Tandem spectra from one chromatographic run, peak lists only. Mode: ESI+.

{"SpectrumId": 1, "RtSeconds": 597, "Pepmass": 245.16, "mass": [70.0650, 245.1593, 71.0607, 158.0813, 115.0870, 58.0655, 175.1076, 116.0710, 157.0963, 214.1200, 72.0804, 60.0809, 71.0491, 203.1518, 100.0754, 59.0734, 88.0753, 152.1192, 114.0911, 112.0757, 114.0541], "i": [100, 78, 31, 21, 18, 15, 14, 11, 11, 6, 5, 5, 5, 4, 4, 4, 4, 3, 3, 3, 3]}

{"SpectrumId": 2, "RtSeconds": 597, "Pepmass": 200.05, "mass": [135.0081, 56.9652, 116.9969, 177.0284, 153.0184, 158.0229, 98.9867, 69.0699, 195.0404], "i": [100, 80, 34, 28, 22, 12, 6, 3, 3]}

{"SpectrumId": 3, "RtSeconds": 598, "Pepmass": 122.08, "mass": [61.0398, 62.0431, 62.0371, 58.0656], "i": [100, 58, 40, 14]}

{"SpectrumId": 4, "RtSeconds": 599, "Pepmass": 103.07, "mass": [61.0398, 62.0430, 62.0370], "i": [100, 45, 29]}

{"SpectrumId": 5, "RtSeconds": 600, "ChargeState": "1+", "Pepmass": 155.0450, "mass": [109.0396, 81.0447, 114.0669, 155.0453, 82.0525, 83.0599, 111.0553, 54.0342], "i": [100, 60, 17, 7, 7, 7, 7, 5]}

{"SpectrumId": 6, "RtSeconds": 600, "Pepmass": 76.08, "mass": [58.0655, 59.0734], "i": [100, 60]}

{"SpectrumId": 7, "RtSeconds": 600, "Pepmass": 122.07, "mass": [61.0398, 62.0435, 62.0370], "i": [100, 55, 37]}

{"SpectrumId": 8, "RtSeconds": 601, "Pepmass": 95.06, "mass": [53.9977, 54.0343, 95.0600, 68.0496], "i": [100, 60, 31, 5]}

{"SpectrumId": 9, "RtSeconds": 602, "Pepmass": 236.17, "mass": [189.8822, 212.8979, 64.9275, 62.9295, 118.0862, 171.8689, 119.0893], "i": [100, 54, 23, 18, 6, 5, 5]}

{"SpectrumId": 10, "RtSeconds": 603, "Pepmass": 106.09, "mass": [58.0655, 106.0867, 89.0834, 88.0752], "i": [100, 54, 11, 7]}

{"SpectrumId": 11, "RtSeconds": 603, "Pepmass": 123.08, "mass": [61.0398, 63.0441, 119.0299, 62.0429, 90.0352, 53.0257], "i": [100, 95, 11, 6, 4, 4]}

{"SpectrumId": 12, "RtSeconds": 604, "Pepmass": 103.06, "mass": [61.0397, 62.0434, 62.0369], "i": [100, 47, 33]}

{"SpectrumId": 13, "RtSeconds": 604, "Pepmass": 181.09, "mass": [140.0679, 56.9651, 74.0963, 135.0084, 139.0298, 116.9968], "i": [100, 20, 15, 15, 3, 3]}

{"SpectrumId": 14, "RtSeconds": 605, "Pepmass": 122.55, "mass": [61.0398, 62.0430, 62.0370, 63.0441, 119.0299, 90.0353], "i": [100, 45, 27, 17, 9, 5]}

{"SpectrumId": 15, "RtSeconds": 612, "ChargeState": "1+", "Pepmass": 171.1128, "mass": [125.1078, 171.1134, 108.0803, 57.0577, 84.0811, 72.0444, 89.0707], "i": [100, 93, 11, 10, 9, 7, 6]}

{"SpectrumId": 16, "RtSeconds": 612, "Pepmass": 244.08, "mass": [244.0771, 119.0300, 161.0520, 70.0649, 137.0410, 75.0492, 51.9790], "i": [100, 17, 16, 14, 9, 6, 5]}

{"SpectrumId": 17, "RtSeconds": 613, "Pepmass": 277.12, "mass": [160.0369, 116.0472, 140.0681, 70.0654, 113.9998, 52.9569, 60.0853], "i": [100, 62, 32, 9, 6, 5, 5]}

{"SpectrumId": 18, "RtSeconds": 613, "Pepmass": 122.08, "mass": [61.0398, 62.0430, 62.0370], "i": [100, 55, 41]}

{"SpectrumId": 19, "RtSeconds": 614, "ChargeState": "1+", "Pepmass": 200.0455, "mass": [56.9652, 135.0082, 116.9969, 153.0183, 177.0290, 158.0248, 98.9867, 159.0186, 195.0404, 140.0130], "i": [100, 86, 32, 24, 20, 9, 8, 7, 4, 3]}

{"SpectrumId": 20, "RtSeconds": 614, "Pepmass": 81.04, "mass": [54.0343, 53.9978], "i": [100, 37]}

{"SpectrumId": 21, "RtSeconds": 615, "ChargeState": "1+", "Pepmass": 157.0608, "mass": [111.0552, 82.0525, 157.0607, 83.0606, 81.0446], "i": [100, 41, 32, 32, 7]}

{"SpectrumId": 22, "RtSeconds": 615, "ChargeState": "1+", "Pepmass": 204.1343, "mass": [204.1357, 71.0493, 71.0606, 158.1285, 57.0452, 134.0816, 85.0286, 70.0649, 117.0545, 138.0555, 88.0870, 99.0437, 88.0753], "i": [100, 42, 34, 24, 15, 13, 6, 4, 3, 3, 3, 2, 2]}

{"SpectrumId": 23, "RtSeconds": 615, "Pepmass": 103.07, "mass": [61.0398, 62.0434, 62.0370], "i": [100, 42, 31]}

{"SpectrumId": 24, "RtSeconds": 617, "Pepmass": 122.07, "mass": [61.0398, 62.0434, 62.0370], "i": [100, 47, 40]}

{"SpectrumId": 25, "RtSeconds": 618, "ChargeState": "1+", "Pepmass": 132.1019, "mass": [87.0440, 132.1024, 114.0909, 69.0335, 60.0447, 86.0959, 88.0753, 71.0491], "i": [100, 52, 36, 11, 10, 5, 5, 4]}

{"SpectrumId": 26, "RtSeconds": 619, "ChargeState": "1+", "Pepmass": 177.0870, "mass": [71.0492, 70.0650, 131.0817, 114.0552, 88.0760, 136.0483, 90.0296], "i": [100, 50, 17, 9, 7, 4, 4]}

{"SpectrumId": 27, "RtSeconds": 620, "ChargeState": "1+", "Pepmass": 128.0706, "mass": [82.0653, 128.0699, 100.0754, 67.0420, 83.0729, 55.0542, 81.0446], "i": [100, 61, 14, 8, 7, 5, 3]}

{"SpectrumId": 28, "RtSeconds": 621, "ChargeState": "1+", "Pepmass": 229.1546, "mass": [229.1531, 70.0650, 142.0865, 58.0652, 96.0809, 60.0810, 114.0553, 114.0910], "i": [100, 76, 28, 9, 7, 6, 5, 3]}

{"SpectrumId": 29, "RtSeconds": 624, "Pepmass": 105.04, "mass": [59.0688, 58.0657, 95.0160], "i": [100, 35, 4]}

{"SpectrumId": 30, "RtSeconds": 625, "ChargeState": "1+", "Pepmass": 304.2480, "mass": [111.1163, 69.0700, 199.1689, 55.0548, 53.0026, 85.0285, 71.0491], "i": [100, 78, 13, 9, 4, 4, 3]}

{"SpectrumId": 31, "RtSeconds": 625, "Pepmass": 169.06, "mass": [100.0753, 169.0580, 123.0547, 82.0483, 65.0446], "i": [100, 36, 15, 7, 5]}

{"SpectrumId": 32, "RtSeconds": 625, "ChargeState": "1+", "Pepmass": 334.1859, "mass": [160.0965, 334.1864, 85.0285, 88.0760, 137.0594, 58.0656, 67.0544, 109.0646, 60.0809, 81.0702, 173.0814, 239.0920], "i": [100, 34, 31, 15, 10, 8, 8, 6, 4, 4, 4, 3]}

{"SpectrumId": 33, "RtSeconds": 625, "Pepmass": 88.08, "mass": [88.0760, 70.0649, 71.0491, 69.0263], "i": [100, 50, 2, 2]}

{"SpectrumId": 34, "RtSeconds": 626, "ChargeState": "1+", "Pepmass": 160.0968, "mass": [160.0967, 88.0754, 58.0656, 70.0651, 102.0546, 114.0912, 100.0754], "i": [100, 23, 11, 2, 2, 1, 1]}

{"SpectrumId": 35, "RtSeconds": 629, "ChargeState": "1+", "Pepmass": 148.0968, "mass": [148.0971, 58.0656, 102.0910, 59.0731, 60.0811, 64.9274, 104.0703, 87.0633, 123.9635], "i": [100, 41, 27, 8, 6, 6, 5, 3, 3]}

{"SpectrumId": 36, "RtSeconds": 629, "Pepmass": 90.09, "mass": [72.0810, 90.0912, 70.0650], "i": [100, 50, 10]}

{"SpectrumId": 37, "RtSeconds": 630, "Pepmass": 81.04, "mass": [54.0342, 53.9977], "i": [100, 28]}

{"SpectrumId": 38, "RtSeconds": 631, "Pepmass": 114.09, "mass": [114.0910, 86.0711, 104.0821, 72.0444, 86.0603], "i": [100, 48, 16, 15, 15]}

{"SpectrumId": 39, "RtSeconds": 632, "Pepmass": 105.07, "mass": [59.0687, 58.0654, 105.0738], "i": [100, 35, 17]}

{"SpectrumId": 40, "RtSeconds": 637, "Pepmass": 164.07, "mass": [147.0478, 61.0108, 100.0241, 118.0347, 119.0163, 87.0441, 73.0104, 123.0404, 141.0511, 101.0057], "i": [100, 63, 60, 50, 31, 23, 12, 8, 8, 7]}

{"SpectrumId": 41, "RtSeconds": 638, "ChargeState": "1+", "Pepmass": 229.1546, "mass": [229.1541, 70.0649, 142.0865, 58.0655, 96.0809, 60.0810, 68.0497, 114.0550, 132.0651, 124.0762], "i": [100, 90, 25, 9, 7, 5, 4, 4, 4, 3]}

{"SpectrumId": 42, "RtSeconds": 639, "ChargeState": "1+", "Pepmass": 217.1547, "mass": [217.1533, 84.0811, 175.1450, 130.0868, 67.0545, 130.1221, 56.0499, 114.1269, 58.0655, 85.0650, 126.0916, 86.0959, 199.1446], "i": [100, 91, 10, 10, 8, 7, 5, 4, 4, 4, 4, 3, 3]}

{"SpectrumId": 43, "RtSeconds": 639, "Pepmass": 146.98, "mass": [123.9648, 64.9275, 101.0790, 83.0686, 146.9804, 105.9539, 100.0755], "i": [100, 96, 22, 15, 9, 6, 4]}

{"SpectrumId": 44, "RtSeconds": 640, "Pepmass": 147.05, "mass": [64.9273, 123.9647, 101.0788, 83.0684, 100.0753, 105.9540, 82.0652, 86.0603], "i": [100, 92, 23, 17, 5, 5, 4, 3]}

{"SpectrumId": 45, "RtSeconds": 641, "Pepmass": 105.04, "mass": [59.0688, 58.0656, 59.0624], "i": [100, 38, 13]}

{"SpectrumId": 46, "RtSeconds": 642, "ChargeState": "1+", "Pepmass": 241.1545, "mass": [241.1530, 58.0656, 84.0810, 70.0650, 196.0958, 128.1074, 98.0960, 144.1028], "i": [100, 31, 14, 6, 5, 4, 2, 1]}

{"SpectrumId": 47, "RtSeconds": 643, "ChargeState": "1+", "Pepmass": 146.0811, "mass": [100.0754, 82.0652, 146.0819], "i": [100, 68, 48]}

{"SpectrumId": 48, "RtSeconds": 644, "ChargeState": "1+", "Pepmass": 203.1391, "mass": [100.0755, 203.1379, 126.0916, 72.0446, 98.0600, 58.0655, 185.1290, 125.1075], "i": [100, 46, 12, 10, 7, 6, 4, 3]}

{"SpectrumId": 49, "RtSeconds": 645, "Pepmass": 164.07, "mass": [147.0479, 61.0109, 119.0164, 87.0441, 73.0105, 101.0058, 100.0242, 69.0334, 118.0347], "i": [100, 61, 31, 22, 10, 8, 5, 3, 3]}

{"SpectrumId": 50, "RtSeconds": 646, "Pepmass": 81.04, "mass": [54.0343, 53.9978], "i": [100, 47]}

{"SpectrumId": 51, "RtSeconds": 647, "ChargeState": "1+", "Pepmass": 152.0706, "mass": [152.0708, 107.0726, 110.0606, 134.0609, 92.0496, 88.0392, 65.0386, 69.0698, 83.0599, 109.0762, 79.0544, 124.0879, 136.1642], "i": [100, 44, 25, 12, 11, 10, 5, 5, 3, 3, 3, 3, 3]}

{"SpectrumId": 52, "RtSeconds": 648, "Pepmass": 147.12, "mass": [64.9273, 123.9644, 101.0787, 61.0108, 83.0683, 105.9537, 100.0761, 73.0110], "i": [100, 87, 15, 14, 13, 4, 4, 3]}

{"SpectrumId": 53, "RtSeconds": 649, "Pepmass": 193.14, "mass": [59.0494, 152.0426, 117.0917], "i": [100, 11, 4]}

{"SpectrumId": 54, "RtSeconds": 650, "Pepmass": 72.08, "mass": [72.0810, 55.0547, 57.0578, 56.0497, 53.0389], "i": [100, 66, 27, 7, 3]}

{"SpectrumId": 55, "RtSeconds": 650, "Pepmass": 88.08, "mass": [88.0760, 70.0649, 71.0491, 78.9093], "i": [100, 59, 3, 2]}

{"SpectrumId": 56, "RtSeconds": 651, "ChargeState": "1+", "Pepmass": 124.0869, "mass": [124.0866, 83.0606, 56.0498, 97.0761, 96.0684, 81.0446, 82.0525, 80.0497, 107.0603, 95.0599, 93.0452, 109.0633], "i": [100, 52, 20, 11, 10, 7, 5, 4, 3, 2, 2, 2]}

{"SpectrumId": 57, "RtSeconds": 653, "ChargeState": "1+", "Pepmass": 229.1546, "mass": [229.1562, 70.0654, 142.0863, 58.0654, 96.0807, 60.0809, 114.0550, 68.0495, 114.0909, 124.0761, 59.0733], "i": [100, 62, 26, 10, 8, 5, 4, 2, 2, 2, 2]}

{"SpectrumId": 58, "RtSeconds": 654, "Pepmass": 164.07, "mass": [147.0478, 61.0108, 119.0164, 87.0441, 100.0240, 73.0105, 118.0348, 101.0058], "i": [100, 65, 38, 23, 13, 12, 10, 6]}

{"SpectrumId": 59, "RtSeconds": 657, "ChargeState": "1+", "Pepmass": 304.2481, "mass": [111.1173, 69.0699, 55.0547, 199.1705, 53.0026], "i": [100, 82, 12, 11, 7]}

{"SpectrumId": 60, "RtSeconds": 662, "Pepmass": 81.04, "mass": [54.0342, 53.9977], "i": [100, 28]}

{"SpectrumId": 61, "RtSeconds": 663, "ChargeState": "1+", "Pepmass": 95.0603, "mass": [53.9977, 54.0342, 95.0609, 68.0496], "i": [100, 66, 59, 14]}

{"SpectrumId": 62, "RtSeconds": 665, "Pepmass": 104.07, "mass": [58.0655, 104.0708, 57.0336, 86.0596], "i": [100, 23, 15, 7]}

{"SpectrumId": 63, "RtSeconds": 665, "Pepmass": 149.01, "mass": [125.9974, 62.9293, 73.0649, 121.9666, 64.9273, 59.0493, 139.9784], "i": [100, 43, 10, 10, 4, 3, 3]}

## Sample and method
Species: Homo sapiens
MS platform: Q Exactive
Preparation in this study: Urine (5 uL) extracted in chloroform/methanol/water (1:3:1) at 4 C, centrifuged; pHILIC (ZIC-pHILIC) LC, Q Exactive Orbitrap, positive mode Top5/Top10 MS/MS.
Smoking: NonSmoker
Material: urine
Extract: chloroform/methanol/water (1:3:1)
Method: pHILIC, Q Exactive, positive mode MS/MS
Clinical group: resistant hypertension patients
Data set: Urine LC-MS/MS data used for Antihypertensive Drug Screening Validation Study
